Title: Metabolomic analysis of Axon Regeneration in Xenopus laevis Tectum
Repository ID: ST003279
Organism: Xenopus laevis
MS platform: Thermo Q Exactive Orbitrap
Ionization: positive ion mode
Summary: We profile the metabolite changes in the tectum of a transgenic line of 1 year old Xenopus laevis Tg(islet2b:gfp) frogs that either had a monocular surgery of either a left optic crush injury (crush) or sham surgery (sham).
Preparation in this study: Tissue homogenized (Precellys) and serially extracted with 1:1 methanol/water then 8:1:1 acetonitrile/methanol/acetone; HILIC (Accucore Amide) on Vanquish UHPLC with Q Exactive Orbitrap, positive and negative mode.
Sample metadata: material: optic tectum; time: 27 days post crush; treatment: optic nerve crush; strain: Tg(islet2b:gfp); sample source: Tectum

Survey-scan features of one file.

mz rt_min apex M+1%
326.2528 1.81 7.3e4 -
116.1434 1.81 6.9e4 -
485.2441 1.81 6.7e4 -
487.3590 1.81 6.6e4 -
123.9713 1.81 6.6e4 -
862.6059 1.81 6.3e4 -
82.0530 1.81 6.0e4 -
133.0758 1.83 6.0e5 -
155.1441 1.83 5.8e5 -
208.1175 1.83 5.7e5 -
132.1017 1.83 5.6e5 -
195.1223 1.83 5.3e5 -
215.1249 1.83 5.1e5 -
144.9818 1.83 5.1e5 -
141.1383 1.83 4.5e5 -
233.0780 1.83 4.4e5 -
173.0782 1.83 4.1e5 -
116.1070 1.83 3.8e5 -
239.1482 1.83 3.6e5 -
139.0499 1.83 3.4e5 -
119.1179 1.83 3.0e5 -
251.1847 1.83 3.0e5 -
220.0898 1.83 2.4e5 -
90.9770 1.83 2.0e5 -
460.2675 1.83 2.0e5 39
156.0418 1.83 2.0e5 -
146.9800 1.83 1.9e5 -
123.0553 1.83 1.8e5 -
140.0679 1.83 1.8e5 -
255.1560 1.83 1.8e5 -
414.2142 1.83 1.8e5 -
240.9665 1.83 1.7e5 -
301.0744 1.83 1.6e5 -
172.9794 1.83 1.6e5 -
129.1385 1.83 1.6e5 -
173.1070 1.83 1.5e5 -
148.0965 1.83 1.5e5 -
289.1403 1.83 1.5e5 -
193.1809 1.83 1.3e5 -
206.1019 1.83 1.2e5 -
122.0964 1.83 1.2e5 -
254.2835 1.83 1.2e5 -
210.1331 1.83 1.1e5 -
425.2861 1.83 1.1e5 -
186.1849 1.83 1.1e5 -
226.9509 1.83 1.1e5 -
136.1119 1.83 1.0e5 -
104.9924 1.83 1.0e5 -
347.1666 1.83 1.0e5 -
259.1147 1.83 9.7e4 -
272.2940 1.83 9.5e4 -
174.1485 1.83 9.2e4 -
280.2993 1.83 9.1e4 -
296.2426 1.83 9.0e4 -
391.1926 1.83 9.0e4 -
150.1275 1.83 8.9e4 -
169.1331 1.83 8.7e4 -
250.2007 1.83 8.4e4 -
158.9638 1.83 8.3e4 -
319.1144 1.83 8.2e4 -
155.1540 1.83 8.2e4 -
252.1435 1.83 7.9e4 -
190.1070 1.83 7.7e4 -
214.2160 1.83 7.6e4 -
451.1925 1.83 7.6e4 -
399.3070 1.83 7.1e4 -
222.1695 1.83 6.8e4 -
148.1329 1.83 6.8e4 -
117.1023 1.83 6.7e4 -
461.3475 1.83 6.7e4 -
317.0484 1.83 6.4e4 -
396.3311 1.83 5.7e4 -
629.3124 1.91 6.5e5 -
409.1820 1.91 4.5e5 -
205.0788 1.91 3.8e5 -
257.3023 1.91 2.4e5 -
669.3071 1.91 2.3e5 -
299.3127 1.91 2.2e5 -
641.3639 1.91 1.9e5 28
553.3117 1.91 1.9e5 31
631.2990 1.91 1.8e5 28
713.3333 1.91 1.8e5 -
597.3378 1.91 1.8e5 32
587.2732 1.91 1.7e5 -
498.2374 1.91 1.7e5 -
121.0161 1.91 1.6e5 -
208.1173 1.91 1.4e5 -
324.1499 1.91 1.4e5 -
87.0920 1.91 1.3e5 -
697.3593 1.91 1.3e5 -
675.3251 1.91 1.2e5 29
543.2466 1.91 1.2e5 29
454.2114 1.91 1.2e5 -
614.3417 1.91 1.1e5 -
719.3508 1.91 1.1e5 -
729.4160 1.91 8.9e4 -
306.1593 1.91 8.8e4 -
723.4264 1.91 7.4e4 -
679.4010 1.91 7.2e4 -
757.3594 1.91 7.0e4 -
